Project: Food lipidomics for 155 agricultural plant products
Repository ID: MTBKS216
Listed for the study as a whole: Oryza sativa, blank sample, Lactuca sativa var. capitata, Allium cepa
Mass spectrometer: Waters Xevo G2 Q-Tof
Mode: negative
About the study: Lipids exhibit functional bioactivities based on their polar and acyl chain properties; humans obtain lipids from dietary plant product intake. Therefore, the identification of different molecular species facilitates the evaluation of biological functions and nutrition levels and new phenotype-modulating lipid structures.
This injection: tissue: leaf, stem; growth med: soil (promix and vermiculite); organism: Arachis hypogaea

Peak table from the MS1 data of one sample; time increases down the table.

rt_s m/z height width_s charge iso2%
437 665.520 2.4e2 2 - -
437 1089.820 2.1e2 4 - -
438 789.531 5.0e2 2 - -
438 124.052 2.5e2 2 - -
438 814.661 2.2e2 2 - -
438 324.714 2.0e2 2 - -
438 670.431 2.1e2 3 - -
438 221.842 5.6e2 8 - -
438 697.483 5.8e2 6 1 102
438 485.282 3.7e2 3 - -
438 121.031 2.4e2 2 - -
439 121.040 2.5e2 2 - -
439 561.520 9.4e2 2 - -
439 180.839 8.8e2 2 - -
439 952.503 4.0e2 1 - -
439 182.837 2.3e2 1 - -
439 1445.934 2.1e2 2 - -
439 299.204 7.6e2 4 - -
440 109.039 6.4e2 4 - -
440 694.449 2.6e2 3 - -
440 134.038 2.0e2 2 - -
440 587.463 7.1e2 2 - -
440 533.525 3.0e2 2 - -
440 758.475 2.9e2 1 - -
440 1448.973 2.8e2 2 - -
440 322.708 2.6e2 3 - -
440 670.449 4.0e2 4 - -
440 485.287 2.5e2 3 - -
441 1399.954 8.5e2 2 - -
441 136.050 2.7e2 2 - -
441 795.396 2.6e2 2 - -
441 562.528 5.3e2 2 - -
441 579.579 3.7e2 2 - -
441 101.933 3.0e2 2 - -
441 1448.937 2.5e2 3 - -
441 672.468 7.9e2 14 - -
441 587.512 4.6e2 4 - -
441 802.558 2.8e2 1 - -
441 191.019 2.2e2 2 - -
441 1450.986 4.4e2 3 - -
441 123.060 3.9e2 2 - -
441 937.538 2.5e2 2 - -
442 199.806 5.2e2 4 - -
442 696.468 5.2e2 3 - -
442 601.531 2.3e2 2 - -
442 324.716 2.2e2 3 - -
442 195.811 8.0e2 13 - -
442 299.200 8.0e2 11 - -
442 693.445 6.6e2 5 - -
442 123.055 3.2e2 1 - -
443 137.032 4.0e2 1 - -
443 1449.967 4.0e2 5 - -
443 673.481 5.6e2 5 - -
443 699.487 5.2e2 3 - -
444 938.542 2.8e2 2 - -
444 255.826 2.7e2 1 - -
444 146.969 2.7e2 2 - -
444 509.524 2.4e2 3 - -
444 611.544 5.4e2 2 - -
444 937.524 3.8e2 3 - -
445 146.875 4.7e2 1 - -
445 162.892 2.5e2 2 - -
445 199.809 4.9e2 1 - -
445 758.451 4.2e2 3 - -
445 1447.961 3.4e2 6 - -
445 795.400 2.0e2 2 - -
445 109.041 9.3e2 4 - -
445 148.052 3.0e2 8 - -
445 1451.987 2.2e2 5 - -
445 562.534 3.9e2 5 - -
445 673.453 3.8e2 2 - -
445 756.426 3.4e2 2 - -
445 121.042 2.5e2 3 - -
446 951.525 2.5e2 3 - -
446 587.499 8.1e2 1 - -
446 611.533 5.8e2 2 - -
446 970.764 3.8e2 2 - -
446 669.446 6.5e2 10 - -
446 673.491 4.5e2 3 - -
446 734.452 3.8e2 4 - -
447 1448.957 4.0e2 3 - -
447 696.459 7.0e2 2 - -
447 693.443 5.2e2 2 - -
447 159.977 3.5e2 2 - -
447 322.708 3.5e2 5 - -
447 1055.790 2.4e2 2 - -
447 1067.808 2.2e2 1 - -
447 753.726 2.2e2 2 - -
447 941.734 6.3e2 5 1 -
447 136.054 2.2e2 3 - -
447 162.838 2.2e2 4 - -
448 144.882 7.7e2 1 - -
448 221.845 4.0e2 3 - -
448 938.533 3.4e2 3 - -
448 101.933 2.0e2 1 - -
448 180.841 9.5e2 6 - -
448 324.707 3.1e2 3 - -
448 322.713 4.4e2 5 - -
448 1066.810 3.2e2 2 - -
448 942.729 2.8e2 2 - -
